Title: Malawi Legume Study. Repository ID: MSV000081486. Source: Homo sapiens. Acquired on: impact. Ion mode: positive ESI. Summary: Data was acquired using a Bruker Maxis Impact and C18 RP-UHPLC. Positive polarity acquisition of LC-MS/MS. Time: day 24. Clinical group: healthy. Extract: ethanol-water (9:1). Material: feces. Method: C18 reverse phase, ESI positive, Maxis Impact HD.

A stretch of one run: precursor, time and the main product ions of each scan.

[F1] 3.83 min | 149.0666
95.0277   1224; 95.0482   1098; 105.0331   10000; 106.0407   844.

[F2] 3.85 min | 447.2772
177.0487   6998; 221.0461   5000; 229.1628   5600; 277.1073   5600; 285.1652   4798; 305.1542   5000; 315.9017   5199; 329.0733   4798; 332.0126   5000; 333.1815   5000; 343.0325   10000; 346.0787   5600; 348.9404   6998; 363.0213   4798; 369.0062   5397; 444.2196   5600; 445.2140   8594; 445.2838   7196.

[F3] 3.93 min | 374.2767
105.0713   379; 133.1010   453; 145.1003   522; 159.1147   836; 161.1299   406; 171.1187   352; 173.1319   340; 183.1194   425; 199.1511   565; 207.1378   371; 213.1642   553; 245.1535   503; 259.1669   646; 313.2188   654; 337.2523   944; 355.2617   10000; 356.2656   2460; 374.2759   754.

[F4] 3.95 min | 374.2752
81.0689   901; 107.0850   667; 119.0829   901; 133.0913   649; 139.0117   685; 145.1008   775; 147.1161   1009; 149.0586   1045; 159.1145   1423; 183.1208   901; 185.1320   667; 274.1905   847; 299.1783   703; 337.2514   829; 355.2632   10000; 356.2308   793; 356.2662   4451; 374.2774   3154.

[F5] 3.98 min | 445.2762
125.0624   862; 171.0092   1069; 174.0961   1241; 192.0291   966; 231.9772   1241; 247.1217   2035; 250.1505   897; 265.0060   793; 271.9795   1069; 294.9221   1035; 365.1201   931; 367.0822   931; 409.1714   966; 425.3061   966; 442.7209   828; 443.2347   1897; 443.3646   1517; 445.2723   10000.

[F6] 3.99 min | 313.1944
81.0690   316; 99.0435   370; 105.0313   1512; 149.0587   10000; 150.0590   816; 150.0818   414; 151.1098   316; 152.0240   370; 171.0078   305; 173.0085   294; 174.1264   261; 183.1481   316; 229.1320   283; 233.0001   305; 248.8998   294; 288.0746   316; 306.9442   392; 313.1988   2166.

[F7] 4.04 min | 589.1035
89.0599   2527; 118.0021   657; 133.0858   1006; 155.0983   657; 177.1095   1890; 284.1089   739; 299.0036   822; 330.0464   739; 343.1641   10000; 344.1533   903; 345.1805   657; 374.6999   657; 399.6721   739; 408.2409   780; 410.9633   718; 461.0171   739; 522.5347   698; 571.6937   780.

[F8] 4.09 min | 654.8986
89.0581   1114; 102.0677   812; 124.0820   638; 133.0863   1381; 146.0934   429; 166.0898   441; 175.0956   511; 177.0487   534; 221.1388   441; 301.1862   441; 337.1019   10000; 338.0689   476; 338.1048   4536; 343.1341   418; 391.1028   453; 411.1536   453; 615.1013   453; 641.2413   487.

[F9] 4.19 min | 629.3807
87.0414   1078; 89.0576   4761; 102.0691   2322; 124.0821   3201; 133.0856   10000; 134.0860   1294; 144.0772   2355; 146.0919   1410; 166.0895   1526; 177.1138   4163; 188.1021   2505; 190.1231   1343; 210.1101   1377; 221.1366   1426; 235.7879   1210; 249.1174   1177; 287.1702   1094; 625.9575   1393.

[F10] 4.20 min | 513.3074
76.0417   1631; 80.0536   6953; 89.0589   10000; 102.0682   3909; 124.0801   5571; 133.0650   1447; 133.0845   9756; 143.0693   2739; 146.0944   4954; 166.0954   1384; 167.1138   1384; 177.1152   4646; 188.1090   1661; 199.1226   1631; 210.1133   1692; 221.1351   1661; 265.1537   2216; 323.1699   1293.

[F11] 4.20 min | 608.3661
80.0534   833; 87.0427   2042; 89.0596   6865; 102.0673   2489; 124.0784   1917; 131.0708   760; 133.0861   10000; 146.0926   886; 155.0990   1917; 159.1021   833; 177.1109   5439; 186.1235   979; 199.1225   2959; 207.7881   865; 210.1158   833; 221.1352   1208; 243.1530   1010; 265.1617   781.

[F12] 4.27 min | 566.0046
80.0543   2307; 87.0428   1085; 89.0591   8525; 102.0669   3413; 117.0925   765; 124.0809   3721; 133.0847   10000; 144.0778   771; 146.0920   1836; 155.0979   2573; 166.0907   1174; 168.1060   1359; 177.1117   5518; 188.1022   812; 190.1205   751; 199.1293   935; 221.1361   1481; 243.1565   1414.
